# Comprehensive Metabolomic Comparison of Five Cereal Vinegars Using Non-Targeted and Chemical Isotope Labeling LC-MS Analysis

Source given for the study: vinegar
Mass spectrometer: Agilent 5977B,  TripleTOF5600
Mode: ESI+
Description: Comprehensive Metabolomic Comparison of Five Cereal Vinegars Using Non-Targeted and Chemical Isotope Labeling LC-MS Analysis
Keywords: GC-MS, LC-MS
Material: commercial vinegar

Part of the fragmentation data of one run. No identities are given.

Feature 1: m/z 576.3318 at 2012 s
531.2733 100
119.0847 57
263.1310 23
133.0647 21
397.2046 19
413.2994 18
576.3315 17
307.1156 13
135.0781 8
411.1705 8
243.1021 6
91.0584 5
427.2786 5
411.1957 5

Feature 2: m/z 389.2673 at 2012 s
356.0686 100
267.9998 88
251.9672 44
267.0008 40
207.0282 29
73.0495 18
249.9780 17
372.1110 13
282.0454 13
149.0239 8
250.9574 7
250.9804 7
355.0628 6
74.0504 6

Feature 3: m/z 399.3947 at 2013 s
175.0159 100
354.3295 81
149.0275 53
337.3018 34
101.0630 19
101.0995 19
85.1052 11
57.0712 5

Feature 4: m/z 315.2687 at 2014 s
206.0601 100
93.0722 50
158.8867 44
147.1060 42
55.0600 39
91.0526 33
86.0988 32
249.9848 28
181.0580 23

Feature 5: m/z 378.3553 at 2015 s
332.2858 100
332.3060 24
279.1071 7
73.0623 5

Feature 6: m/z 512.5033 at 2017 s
256.2612 100
495.3864 67
327.2013 61
512.5099 57
283.2524 47
284.2851 31
113.1386 13
283.2699 10
256.2378 10
133.0849 7

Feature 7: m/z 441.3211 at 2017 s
396.2596 100
353.2542 31
381.2320 24
307.1690 22
203.1356 18
368.2758 16
297.1827 11
378.2343 8
368.2583 8
256.2558 7
219.1679 6
212.2308 6
147.0778 5

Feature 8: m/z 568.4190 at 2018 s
568.4163 100
284.2957 47
527.1155 32
184.8893 19

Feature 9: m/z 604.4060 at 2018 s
441.3212 100
359.1765 58
413.2953 48
213.1120 47
157.0856 27
569.3653 26
341.1405 22
111.0460 14
569.3845 10
586.4137 8
255.2289 8
455.3303 7
441.2835 7
185.0851 7

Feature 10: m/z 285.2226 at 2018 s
285.2204 100
197.1297 81
202.8664 44
174.8680 39
155.0836 36
169.0995 24
147.0794 17
105.0742 14
55.0567 14
202.8495 13
131.0874 11
140.1375 5
74.9333 4

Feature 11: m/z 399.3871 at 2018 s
354.3365 100
319.2940 37
189.1565 35
337.3323 30
319.3123 23
101.0577 21
255.1950 20
175.0178 16
57.0739 15
337.3090 15
149.0233 15
81.0688 15
315.1611 15
111.0459 13

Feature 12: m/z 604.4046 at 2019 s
441.3362 100
213.1090 67
569.3553 65
441.3030 57
359.1576 39
413.2933 22
359.1755 21
285.2523 18
455.3285 17
80.9487 13
359.1899 13
157.0765 10
231.1259 8
177.1249 7

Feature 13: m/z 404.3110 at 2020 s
386.0869 100
404.3167 78
358.3116 65
129.0197 46
139.0035 32
296.0917 26
296.0699 21
130.0150 17
140.0013 7
57.0691 7
387.0595 6
368.0791 6
68.9993 5
260.1697 5

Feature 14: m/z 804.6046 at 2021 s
804.5985 100
591.3486 20
89.0602 8
133.0848 8
591.3652 8
177.1080 4
415.2539 2

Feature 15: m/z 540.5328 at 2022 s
540.5356 100
284.2858 13
311.2857 10
256.2573 8
283.0356 7
282.0535 7
88.0762 6
85.0986 4
311.2962 3
147.0604 2

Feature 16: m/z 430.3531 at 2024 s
311.2948 100
339.3513 53
339.3607 23
55.0562 5

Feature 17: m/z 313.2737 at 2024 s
91.0546 100

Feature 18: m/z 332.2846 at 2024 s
240.2669 100
91.0555 81
58.0676 7
57.0739 7

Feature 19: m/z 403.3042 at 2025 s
185.0756 100
129.0158 72
385.0851 64
313.1050 54
385.0562 32
171.1434 27
296.0834 21
68.9997 15
139.0088 14
111.0040 13
295.0745 11
57.0724 9
213.0786 6

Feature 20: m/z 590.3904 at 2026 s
427.2944 100
299.2511 32
427.3145 32

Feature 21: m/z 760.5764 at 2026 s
760.5762 100
133.0816 13
281.0508 10
505.1045 9
223.0827 6
147.0683 5
547.3159 4

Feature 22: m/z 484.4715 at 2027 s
484.4682 100
256.2632 15
283.2567 10
255.2266 5
255.2401 5
70.0483 3

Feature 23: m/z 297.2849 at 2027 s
248.9876 100
281.0501 89
265.0227 76
191.0008 30
207.0325 25
179.0135 12
73.0474 9
205.0196 9
189.0188 8
176.9880 7
164.9818 7
205.0061 6
203.0005 6
119.0009 5

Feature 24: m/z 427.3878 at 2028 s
336.3299 100
167.1095 52
319.3092 46
315.1322 46
319.2897 41
185.1165 35
301.3050 30
301.1361 25
71.0898 24
189.0129 24
368.0675 22
105.0757 18
95.0817 17
69.0714 14

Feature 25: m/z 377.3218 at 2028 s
362.1922 100
347.1786 24
347.1541 22

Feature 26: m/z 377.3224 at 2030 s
362.1943 100
347.1649 32
377.3229 30
167.0766 6
347.1870 6

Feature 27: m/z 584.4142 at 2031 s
371.2269 100
177.1114 24
133.0846 20
89.0610 12
567.4320 9
584.4211 9
221.1298 7

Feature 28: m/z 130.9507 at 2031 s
77.0390 100
51.0270 67
78.0419 37
56.0481 33
103.0508 33
84.0403 21
76.0263 16
57.9408 14
50.0180 12

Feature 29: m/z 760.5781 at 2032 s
133.0856 100
547.3126 81
547.3523 27
133.0949 13

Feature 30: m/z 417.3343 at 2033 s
385.0895 100
399.1006 20
399.3276 10
296.0664 9
157.1013 6
147.0811 6
147.1153 6

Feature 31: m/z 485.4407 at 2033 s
283.2595 100
284.2648 97
228.2329 88
257.2619 82
255.2316 66
256.2671 54
229.2271 49
256.2346 40
102.0965 27
285.2928 19
227.2040 18
247.2510 14
88.0769 14
246.2335 11

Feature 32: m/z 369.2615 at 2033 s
201.1635 100
165.0623 91

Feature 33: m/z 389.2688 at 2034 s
267.9980 100
356.0823 81
356.0610 56
266.9955 55
251.9674 40
149.0225 38
207.0213 28
73.0484 27
372.1204 18
266.0218 16
83.0515 9
80.9531 9
282.0453 4

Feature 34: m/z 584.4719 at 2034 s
371.2307 100
584.4656 67
567.4596 41
371.2120 35
133.0860 33
177.1106 20
89.0616 17
221.1389 12
327.1995 10
283.2696 6

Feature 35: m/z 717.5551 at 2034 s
504.3284 100
717.5608 89
133.0847 19
89.0578 5

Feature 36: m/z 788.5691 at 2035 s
255.2190 100
255.2380 100
269.2287 33
269.2488 26

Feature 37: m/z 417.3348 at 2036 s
399.3121 100
313.0888 76
267.0887 47
353.3130 27
357.3340 14
307.2504 13
147.1136 9

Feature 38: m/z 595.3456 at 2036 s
595.3489 100
281.0513 7
463.3163 7
356.0573 6
311.3083 5
449.2761 4
407.3053 3
357.0912 2

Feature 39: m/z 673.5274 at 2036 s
673.5295 100
459.2757 32
460.2753 23
460.2933 18
133.0869 10
177.1113 6
89.0574 5

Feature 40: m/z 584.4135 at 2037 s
371.2306 100
133.0878 53
89.0606 38
177.1086 29
283.1711 19
265.1685 14
327.2110 12
371.2633 9

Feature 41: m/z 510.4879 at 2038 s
510.4822 100
256.2599 32
228.2289 4
309.2686 3
281.2460 3

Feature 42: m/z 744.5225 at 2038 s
744.5184 100
255.2242 88
397.2799 22

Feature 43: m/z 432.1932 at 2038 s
149.0259 100
432.1949 94
119.0872 80
135.0849 66
107.0873 51
415.1991 50
415.2221 50
302.0457 43
267.0899 40
274.0598 27
129.0578 19
85.0310 15
82.9475 15
135.0744 10

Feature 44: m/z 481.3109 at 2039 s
481.3053 100
169.0381 17
435.2518 11
313.2662 9
479.7757 4

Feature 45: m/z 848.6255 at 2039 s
848.6290 100
133.0824 6
373.1927 2
89.0598 2

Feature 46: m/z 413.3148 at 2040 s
413.3209 100
101.0447 13
395.3653 6
131.0898 5
157.0739 4
157.0650 3

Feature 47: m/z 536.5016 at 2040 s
281.0493 100
536.5010 99
256.2593 25
415.0374 19
326.9568 17
307.2603 16
147.0641 16
248.9867 11
503.1134 10
341.0100 10
207.0326 9
326.9745 9
265.0158 8
221.0750 7

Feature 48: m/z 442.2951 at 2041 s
285.1474 100
163.1116 93
357.1090 77
385.0875 54
191.1012 50
107.0497 38
107.0851 38
414.1093 19
385.1070 18
229.0716 14

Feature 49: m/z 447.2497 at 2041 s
149.0262 100
447.2523 72
85.1059 6

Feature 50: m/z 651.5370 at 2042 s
651.5421 100
651.5723 38
651.3724 13
651.4653 10
651.4958 3

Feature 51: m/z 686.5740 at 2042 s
413.3004 100
651.5378 83
551.5049 16
157.0664 11
313.2723 9
669.5385 8
412.3136 7
431.0797 5
343.0252 5

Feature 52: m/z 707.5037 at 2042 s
707.5122 100
707.4831 33
707.4503 16
707.6547 5
707.4238 3

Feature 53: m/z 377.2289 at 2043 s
156.1385 100
57.0712 44
100.0748 5

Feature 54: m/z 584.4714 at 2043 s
371.2293 100
584.4796 82
567.4413 31
133.0851 23
89.0621 19
177.1172 18
327.2085 8
89.0538 4

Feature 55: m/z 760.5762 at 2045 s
760.5679 100
743.5447 8
281.0522 6
283.0478 5
505.1116 4
743.5879 4
177.1129 3
743.5740 3
265.1541 3
89.0620 2
311.2874 2
133.0840 2
329.2920 2
177.1015 1

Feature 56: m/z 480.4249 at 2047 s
435.3446 100
239.1492 83
239.1572 83
248.9883 57
149.0284 15
71.0844 10

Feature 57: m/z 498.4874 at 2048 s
498.4826 100
269.2473 41
480.4375 27
256.2661 25
283.2662 10
57.0718 6
155.0685 6

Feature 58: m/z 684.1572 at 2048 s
341.0147 100
429.0883 91
355.0725 37
221.0806 25
266.9927 24
281.0479 20
207.0303 19
147.0668 13
73.0497 9
489.0403 9
474.9875 9
324.9830 9
400.9865 8
223.0585 5

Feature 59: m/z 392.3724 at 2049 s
149.0239 100
150.0257 44
167.0392 12

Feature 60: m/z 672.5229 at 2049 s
672.5193 100
655.5082 15
459.2821 11
285.2776 7
177.1084 7
133.0860 7
89.0616 5
655.4839 4
415.2495 2
670.3611 2
655.4588 2
655.5411 2
133.0791 2
353.2083 2
